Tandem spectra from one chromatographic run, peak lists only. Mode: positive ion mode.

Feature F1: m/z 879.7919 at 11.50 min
mass	rel. int. (%)
555.224	11
583.260	25
584.258	9
811.464	100
812.468	51
813.460	11
875.651	13
876.648	12
876.684	6
877.595	6

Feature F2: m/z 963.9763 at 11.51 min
mass	rel. int. (%)
355.183	27
447.818	28
659.361	100
659.510	28
660.362	31
661.365	30
791.386	26
801.558	36
802.546	35
961.780	31

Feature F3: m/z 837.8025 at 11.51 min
mass	rel. int. (%)
270.982	18
535.437	27
545.346	19
581.235	42
582.242	31
583.252	100
584.258	38
741.526	45
835.468	23
835.631	18

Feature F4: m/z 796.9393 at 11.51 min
mass	rel. int. (%)
430.285	43
498.386	43
500.396	100
514.375	63
554.404	49
694.530	69
762.628	86
763.635	80
778.617	52
779.620	43

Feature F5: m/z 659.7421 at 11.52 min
mass	rel. int. (%)
185.113	37
221.114	38
236.147	83
347.219	75
446.346	84
579.424	41
631.491	64
656.547	63
657.366	70
657.547	100

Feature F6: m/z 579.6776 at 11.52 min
mass	rel. int. (%)
166.041	38
175.115	42
257.255	39
282.320	69
285.310	46
352.256	42
537.429	41
577.374	100
577.462	42
578.169	39

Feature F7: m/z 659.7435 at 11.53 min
mass	rel. int. (%)
214.157	52
221.120	47
236.154	53
243.136	27
347.221	58
447.356	39
631.495	45
656.545	100
657.369	35
657.551	71

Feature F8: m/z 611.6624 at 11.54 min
mass	rel. int. (%)
163.077	65
222.085	61
225.162	69
283.314	97
298.136	65
390.340	100
391.348	73
569.475	73
608.674	64
609.094	75

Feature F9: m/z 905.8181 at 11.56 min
mass	rel. int. (%)
226.948	13
430.912	11
583.254	28
837.478	100
838.477	47
839.479	22
902.651	11
903.563	19
903.658	15
903.704	20

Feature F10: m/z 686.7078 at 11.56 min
mass	rel. int. (%)
236.144	43
261.191	24
373.237	22
446.346	64
475.377	23
480.395	23
683.435	59
683.622	26
684.443	42
684.574	100

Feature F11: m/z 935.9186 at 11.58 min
mass	rel. int. (%)
420.223	29
492.213	37
503.238	36
534.259	34
535.266	42
552.238	33
579.254	100
667.276	32
668.269	32
865.509	30

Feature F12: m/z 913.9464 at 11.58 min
mass	rel. int. (%)
236.149	43
494.564	100
553.273	42
613.366	42
632.337	48
659.362	71
660.362	48
811.451	50
813.608	52
910.624	57

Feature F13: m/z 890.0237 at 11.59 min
mass	rel. int. (%)
583.256	13
631.259	18
685.467	11
758.554	11
787.573	15
788.563	15
887.490	100
887.561	44
887.658	24
888.502	97

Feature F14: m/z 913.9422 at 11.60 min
mass	rel. int. (%)
632.322	24
657.349	67
659.362	100
660.370	24
751.532	26
813.451	27
846.639	25
910.652	28
911.722	36
911.921	27

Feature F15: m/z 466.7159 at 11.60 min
mass	rel. int. (%)
263.200	51
293.205	27
309.207	25
334.283	40
335.288	29
358.150	32
368.287	28
378.332	100
379.345	61
379.414	25

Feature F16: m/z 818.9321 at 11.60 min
mass	rel. int. (%)
589.479	37
590.479	22
591.489	33
614.439	17
629.438	61
630.441	27
657.415	21
815.489	100
815.616	25
816.504	55

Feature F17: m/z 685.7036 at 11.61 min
mass	rel. int. (%)
214.150	36
236.148	88
243.173	69
272.202	38
301.211	39
446.345	93
474.369	49
475.385	79
561.368	37
683.430	100

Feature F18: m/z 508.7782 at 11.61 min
mass	rel. int. (%)
226.966	92
254.291	88
257.142	86
277.217	88
300.207	92
321.264	100
375.185	98
464.248	100
505.305	88
505.475	94

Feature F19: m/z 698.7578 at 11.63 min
mass	rel. int. (%)
219.209	68
226.948	78
297.143	78
357.274	74
411.181	80
430.909	100
445.275	68
591.541	68
621.784	68
695.655	75

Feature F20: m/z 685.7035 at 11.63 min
mass	rel. int. (%)
199.144	16
236.151	43
254.247	16
285.150	17
299.208	16
446.355	24
447.350	21
474.373	24
682.547	17
683.431	100

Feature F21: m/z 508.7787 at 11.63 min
mass	rel. int. (%)
140.081	96
172.121	70
228.958	84
282.304	77
336.792	70
345.162	100
371.177	84
439.151	88
469.137	70
482.274	68

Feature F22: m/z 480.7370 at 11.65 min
mass	rel. int. (%)
146.115	49
241.092	44
256.305	50
355.259	100
371.184	51
372.439	45
376.961	43
410.995	50
420.232	47
479.226	48

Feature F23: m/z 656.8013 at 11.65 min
mass	rel. int. (%)
144.101	19
236.150	83
428.342	35
429.341	32
444.334	17
445.347	18
446.349	100
447.352	28
589.473	26
654.527	33

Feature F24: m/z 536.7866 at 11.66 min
mass	rel. int. (%)
241.977	27
256.263	50
269.313	33
284.294	100
315.301	28
453.773	27
494.531	41
499.013	39
533.322	26
534.565	38

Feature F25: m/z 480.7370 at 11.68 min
mass	rel. int. (%)
133.059	39
242.280	33
281.294	34
295.297	30
355.137	30
355.262	100
357.285	38
373.272	30
477.492	34
478.527	31

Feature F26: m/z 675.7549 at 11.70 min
mass	rel. int. (%)
235.129	72
263.165	47
348.247	47
435.282	100
436.290	48
570.458	37
588.453	71
589.457	59
629.485	38
673.506	69

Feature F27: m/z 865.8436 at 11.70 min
mass	rel. int. (%)
230.992	13
335.264	11
463.337	11
583.251	26
584.253	12
607.249	11
639.506	13
767.536	13
862.656	18
863.493	100

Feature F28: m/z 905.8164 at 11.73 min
mass	rel. int. (%)
226.948	19
581.253	17
583.251	31
584.258	25
667.453	15
837.483	100
838.480	49
839.490	74
840.494	49
841.490	15

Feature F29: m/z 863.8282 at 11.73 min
mass	rel. int. (%)
329.036	31
583.253	100
584.257	49
585.256	35
607.252	48
609.260	56
859.703	25
860.548	48
860.675	33
861.634	43

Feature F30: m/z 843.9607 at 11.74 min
mass	rel. int. (%)
353.267	14
583.253	35
585.442	21
617.515	27
741.523	18
839.498	31
840.496	100
841.501	76
841.574	16
841.685	28

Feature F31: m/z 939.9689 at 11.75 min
mass	rel. int. (%)
313.280	13
659.361	100
660.365	42
683.360	28
684.370	20
777.552	27
778.551	13
935.556	31
936.562	28
937.556	21

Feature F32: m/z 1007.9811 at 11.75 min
mass	rel. int. (%)
659.361	6
660.365	5
683.348	4
839.498	5
939.602	100
940.607	58
941.599	10
942.611	13
1005.783	4

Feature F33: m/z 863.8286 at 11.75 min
mass	rel. int. (%)
184.107	25
463.298	26
583.249	100
584.255	29
607.249	52
609.269	60
859.534	37
861.558	32
861.649	51
861.740	36

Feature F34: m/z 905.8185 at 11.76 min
mass	rel. int. (%)
581.224	28
583.252	30
584.256	16
609.653	13
837.476	73
838.478	27
839.484	100
840.498	39
841.499	36
902.716	14

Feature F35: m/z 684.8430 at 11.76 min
mass	rel. int. (%)
178.077	32
236.151	100
237.010	38
446.347	55
474.376	67
475.394	35
478.009	35
666.914	35
682.523	31
682.615	32

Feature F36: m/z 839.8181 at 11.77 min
mass	rel. int. (%)
270.987	6
329.025	18
379.275	6
581.234	12
583.253	46
584.250	17
585.260	10
585.457	6
615.502	8
837.478	100

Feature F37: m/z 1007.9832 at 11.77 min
mass	rel. int. (%)
683.363	4
939.602	100
940.606	43
941.608	17

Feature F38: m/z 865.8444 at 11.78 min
mass	rel. int. (%)
319.242	12
327.220	14
485.285	10
583.252	23
584.265	18
609.270	11
862.630	11
863.495	100
863.594	16
863.793	11

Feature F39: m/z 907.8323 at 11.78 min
mass	rel. int. (%)
583.243	17
584.261	22
805.543	15
837.471	28
838.477	25
839.495	100
840.494	26
841.494	17
905.457	33
905.680	14

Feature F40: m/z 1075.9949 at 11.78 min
mass	rel. int. (%)
333.313	5
537.365	5
837.475	7
839.492	9
939.603	100
939.724	5
940.606	52
941.606	15
942.625	7
1029.600	5

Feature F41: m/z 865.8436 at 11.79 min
mass	rel. int. (%)
270.986	17
313.274	11
583.256	35
584.252	22
607.249	14
608.247	11
846.697	10
862.642	15
863.494	100
863.600	11

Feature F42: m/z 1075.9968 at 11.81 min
mass	rel. int. (%)
165.091	9
280.084	9
281.164	8
286.986	8
407.273	9
839.490	11
939.599	100
940.606	57
941.624	19
1073.781	11

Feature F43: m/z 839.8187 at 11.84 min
mass	rel. int. (%)
270.986	10
329.027	7
579.283	7
581.242	13
583.254	100
584.257	48
585.260	11
586.250	9
617.515	12
837.478	76

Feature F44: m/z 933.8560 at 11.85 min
mass	rel. int. (%)
482.398	13
583.252	33
638.286	16
659.359	14
863.489	29
864.498	34
865.509	100
866.510	44
867.523	18
930.663	18

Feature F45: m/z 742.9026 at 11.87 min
mass	rel. int. (%)
151.047	43
299.201	62
380.315	51
381.323	100
459.319	74
641.438	44
655.494	47
656.490	64
740.531	44
740.610	59

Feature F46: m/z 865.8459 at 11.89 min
mass	rel. int. (%)
270.984	16
301.206	12
583.253	100
584.258	21
609.265	37
611.270	16
728.462	13
861.636	14
862.642	23
863.493	78

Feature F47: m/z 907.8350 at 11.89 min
mass	rel. int. (%)
583.254	22
584.260	9
837.477	16
838.488	11
839.490	100
840.491	35
841.501	18
842.496	11
904.580	10
905.687	10

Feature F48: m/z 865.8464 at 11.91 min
mass	rel. int. (%)
270.984	14
327.225	14
329.025	20
583.251	100
584.257	48
609.271	66
861.634	14
862.623	14
863.497	77
863.650	20

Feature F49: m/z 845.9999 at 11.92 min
mass	rel. int. (%)
230.986	24
379.276	28
585.255	19
617.512	98
618.514	22
619.516	18
743.571	23
842.507	38
843.522	100
843.702	24

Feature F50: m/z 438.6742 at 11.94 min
mass	rel. int. (%)
296.831	54
371.254	100
371.281	62
395.326	55
397.335	71
434.237	59

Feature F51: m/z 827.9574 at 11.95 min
mass	rel. int. (%)
291.259	54
292.273	54
438.394	42
557.562	56
560.569	51
597.561	40
599.573	53
825.691	64
825.820	75
825.893	100

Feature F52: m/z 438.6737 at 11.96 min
mass	rel. int. (%)
143.008	83
147.153	75
165.096	94
251.249	100
299.336	73
339.333	75
371.331	85
371.359	85
372.347	90
379.384	79

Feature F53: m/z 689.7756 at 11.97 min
mass	rel. int. (%)
299.336	37
435.494	100
436.499	44
464.473	36
602.765	88
603.782	59
686.766	64
687.711	44
687.780	70
687.858	45

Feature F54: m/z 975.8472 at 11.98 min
mass	rel. int. (%)
218.234	9
438.711	23
606.712	11
837.883	11
839.895	100
840.913	49
841.913	17
907.933	30
908.887	9
973.916	13

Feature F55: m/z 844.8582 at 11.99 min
mass	rel. int. (%)
584.538	27
585.540	18
586.532	15
617.810	100
618.815	39
619.816	17
840.899	58
841.901	74
842.097	27
842.905	37

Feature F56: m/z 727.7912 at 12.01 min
mass	rel. int. (%)
143.007	18
300.345	15
439.705	14
455.517	17
471.504	15
685.763	100
686.773	15
709.381	15
725.772	15
725.952	15

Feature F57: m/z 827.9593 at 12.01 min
mass	rel. int. (%)
291.334	100
292.338	50
319.396	44
377.450	43
550.756	43
743.937	50
824.930	44
825.870	72
826.018	71
826.090	71

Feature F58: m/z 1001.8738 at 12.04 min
mass	rel. int. (%)
583.535	12
584.532	17
599.672	11
609.565	12
865.931	100
866.935	52
867.931	19
933.951	14
934.960	11
955.929	18

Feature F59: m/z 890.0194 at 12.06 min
mass	rel. int. (%)
295.258	35
309.351	31
506.610	28
577.684	47
601.708	35
675.794	29
785.922	33
888.089	100
888.153	67
888.228	28

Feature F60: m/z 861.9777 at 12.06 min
mass	rel. int. (%)
271.117	18
327.387	16
374.661	10
583.533	100
584.532	18
609.560	60
610.560	20
611.565	10
611.602	9
860.039	12

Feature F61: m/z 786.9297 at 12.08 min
mass	rel. int. (%)
236.262	97
522.636	100
523.629	50
651.726	52
696.864	79
709.910	47
761.856	50
783.972	99
784.989	66
786.919	51

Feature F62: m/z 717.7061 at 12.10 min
mass	rel. int. (%)
243.300	53
497.516	100
498.522	36
713.988	28
714.844	36
714.974	29
715.785	28
715.869	26
715.930	40
715.988	36

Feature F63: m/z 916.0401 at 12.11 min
mass	rel. int. (%)
491.474	48
518.478	51
519.478	42
535.527	70
536.495	82
563.535	100
578.564	74
622.579	79
651.589	79
902.998	47

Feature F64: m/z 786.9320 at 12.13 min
mass	rel. int. (%)
177.185	31
522.631	71
523.632	66
696.854	69
697.865	39
782.968	38
783.912	48
783.976	94
784.058	40
784.967	100

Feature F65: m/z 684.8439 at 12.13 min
mass	rel. int. (%)
189.183	31
193.218	31
236.264	100
238.278	39
239.216	41
355.428	42
599.844	42
621.705	41
640.803	34
681.839	42

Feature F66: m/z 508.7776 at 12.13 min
mass	rel. int. (%)
127.094	100
227.055	89
439.359	87
440.386	83
447.541	78
453.997	65
479.530	87
506.712	70

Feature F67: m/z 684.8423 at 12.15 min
mass	rel. int. (%)
221.226	39
236.261	100
285.326	48
299.342	54
329.333	59
363.413	39
372.438	45
383.466	39
431.473	39
616.656	40

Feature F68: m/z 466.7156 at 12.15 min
mass	rel. int. (%)
152.178	87
348.420	81
355.421	83
377.413	69
463.487	94
464.001	100

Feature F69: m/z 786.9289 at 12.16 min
mass	rel. int. (%)
236.261	66
522.638	70
523.642	52
616.715	51
695.784	100
696.851	57
782.952	66
783.915	72
783.969	75
784.968	61

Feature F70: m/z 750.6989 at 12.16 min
mass	rel. int. (%)
233.266	5
280.242	5
693.678	5
695.679	11
709.724	100
710.724	36
711.721	63
712.724	32
746.946	8
748.898	7

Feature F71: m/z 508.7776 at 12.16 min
mass	rel. int. (%)
203.204	62
244.089	57
300.346	57
306.102	60
440.357	57
505.733	58
506.512	88
506.611	65
506.705	72
506.819	100

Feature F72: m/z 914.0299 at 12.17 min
mass	rel. int. (%)
491.474	46
506.511	42
518.477	71
563.538	100
578.566	83
591.548	46
622.573	72
842.906	44
910.061	43
914.028	47

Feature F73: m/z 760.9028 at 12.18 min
mass	rel. int. (%)
153.128	19
162.191	19
236.263	39
237.267	24
522.634	100
523.627	27
704.860	18
727.840	23
757.385	20
757.955	26

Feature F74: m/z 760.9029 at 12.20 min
mass	rel. int. (%)
144.174	13
236.264	27
345.381	11
355.434	13
504.605	10
522.630	100
523.638	14
757.395	11
758.350	10
759.028	13

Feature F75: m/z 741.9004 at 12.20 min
mass	rel. int. (%)
116.128	65
165.206	77
227.061	93
440.216	69
549.626	65
627.798	65
728.676	65
738.918	100
739.891	80
739.967	79

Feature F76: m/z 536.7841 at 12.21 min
mass	rel. int. (%)
259.257	86
295.287	82
299.343	82
336.962	84
355.435	95
457.530	100
500.515	84
533.585	91
533.726	100
534.812	82

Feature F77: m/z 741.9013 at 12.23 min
mass	rel. int. (%)
198.183	61
215.214	66
315.373	69
333.362	60
413.482	61
545.709	66
615.714	100
628.916	66
739.867	74
740.035	86

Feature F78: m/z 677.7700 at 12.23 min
mass	rel. int. (%)
128.095	74
222.267	52
257.269	62
423.478	55
435.493	52
590.768	84
675.787	100
675.851	73
675.938	54
677.770	96

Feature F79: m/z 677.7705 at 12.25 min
mass	rel. int. (%)
348.341	51
435.390	95
551.457	38
572.607	50
590.622	100
659.659	41
674.702	41
675.641	61
675.688	77
675.725	42

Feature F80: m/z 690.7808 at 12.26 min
mass	rel. int. (%)
325.327	12
435.386	16
449.412	49
450.412	13
602.627	15
603.631	14
687.612	100
687.772	18
688.609	44
688.687	24

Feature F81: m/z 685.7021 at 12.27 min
mass	rel. int. (%)
236.150	72
446.348	52
474.375	25
683.442	100

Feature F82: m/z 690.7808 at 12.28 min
mass	rel. int. (%)
299.199	6
329.247	6
348.249	7
686.442	17
687.442	100
687.579	6
687.590	7
688.446	30
688.517	6
690.788	18

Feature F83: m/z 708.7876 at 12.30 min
mass	rel. int. (%)
439.204	20
495.266	59
496.267	28
551.329	41
552.332	17
607.392	17
663.454	100
664.460	35
665.461	18
706.555	16

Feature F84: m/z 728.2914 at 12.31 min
mass	rel. int. (%)
685.437	100
686.440	51
687.443	12

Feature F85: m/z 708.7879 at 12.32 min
mass	rel. int. (%)
439.204	42
495.267	100
496.270	39
551.328	69
552.333	25
607.392	15
663.455	70
664.459	38
665.468	17
706.558	12

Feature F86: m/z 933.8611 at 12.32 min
mass	rel. int. (%)
271.078	10
273.162	6
277.176	7
583.252	10
584.260	8
609.267	9
693.291	6
865.510	100
866.513	44
867.518	16

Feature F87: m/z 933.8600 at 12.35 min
mass	rel. int. (%)
148.922	11
271.078	10
345.028	10
503.241	13
583.256	19
584.257	10
865.508	100
866.512	52
867.517	21
868.504	10

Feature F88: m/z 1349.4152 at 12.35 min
mass	rel. int. (%)
153.993	15
325.189	7
684.151	6
685.437	100
686.437	69
687.444	15
688.439	9
689.888	6
839.518	6
1347.890	11

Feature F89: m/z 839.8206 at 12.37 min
mass	rel. int. (%)
173.107	28
231.032	17
379.351	30
583.351	100
584.353	36
585.359	17
605.398	18
617.618	68
618.618	21
837.615	16

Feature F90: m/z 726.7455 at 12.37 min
mass	rel. int. (%)
685.554	100
686.557	40
687.559	12

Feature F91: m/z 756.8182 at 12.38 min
mass	rel. int. (%)
343.197	10
522.469	24
685.554	22
686.553	32
711.496	45
712.504	100
713.502	29
753.554	14
753.667	11
754.562	11

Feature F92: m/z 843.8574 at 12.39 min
mass	rel. int. (%)
583.455	21
584.451	16
617.720	100
618.724	41
619.732	13
620.742	13
839.777	56
840.780	94
841.782	42
841.977	28

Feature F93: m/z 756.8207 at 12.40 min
mass	rel. int. (%)
474.543	12
522.560	12
523.553	11
686.684	18
711.619	33
712.627	100
713.630	21
714.621	16
754.674	14
754.803	16

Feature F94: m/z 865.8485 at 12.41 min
mass	rel. int. (%)
271.080	8
301.315	8
327.342	7
329.144	11
583.453	100
584.455	35
609.480	42
610.483	19
862.953	7
863.946	11

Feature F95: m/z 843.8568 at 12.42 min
mass	rel. int. (%)
379.416	24
583.452	19
584.462	17
617.723	100
618.729	29
619.731	14
839.784	24
840.786	52
841.789	44
841.970	24

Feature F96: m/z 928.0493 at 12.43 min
mass	rel. int. (%)
263.217	20
265.251	8
271.171	10
583.454	12
609.480	16
685.679	10
713.782	14
865.808	100
866.808	23
925.986	13

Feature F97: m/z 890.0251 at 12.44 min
mass	rel. int. (%)
181.108	66
253.158	54
377.396	72
449.447	58
461.516	100
465.445	67
477.521	93
531.543	58
549.567	68
603.664	86

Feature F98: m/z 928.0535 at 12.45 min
mass	rel. int. (%)
227.029	10
583.459	13
609.487	15
865.809	100
866.150	7
866.812	29
924.890	10
925.805	8
925.929	12
926.040	8

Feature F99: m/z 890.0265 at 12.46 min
mass	rel. int. (%)
181.109	46
253.153	51
281.235	38
353.278	55
365.359	33
377.395	48
449.442	37
461.519	100
533.561	51
549.567	77

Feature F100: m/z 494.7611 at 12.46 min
mass	rel. int. (%)
192.102	45
227.025	100
369.277	69
372.362	54
394.231	43
442.365	42
451.512	49
472.952	42
489.982	46
492.726	82

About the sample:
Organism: Cyanobacteria
Acquired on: maXis
Study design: A library of chromatographic fractions from cyanobacteria collections was profiled by LC-MS/MS for molecular networking and natural product discovery. Runs are plate-well fractions plus DMSO and solvent blanks; no treatment comparison is designed.
Preparation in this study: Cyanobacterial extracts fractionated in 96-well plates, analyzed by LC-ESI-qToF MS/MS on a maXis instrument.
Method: LC-ESI-qToF MS/MS, maXis
Project: Cyanobacteria
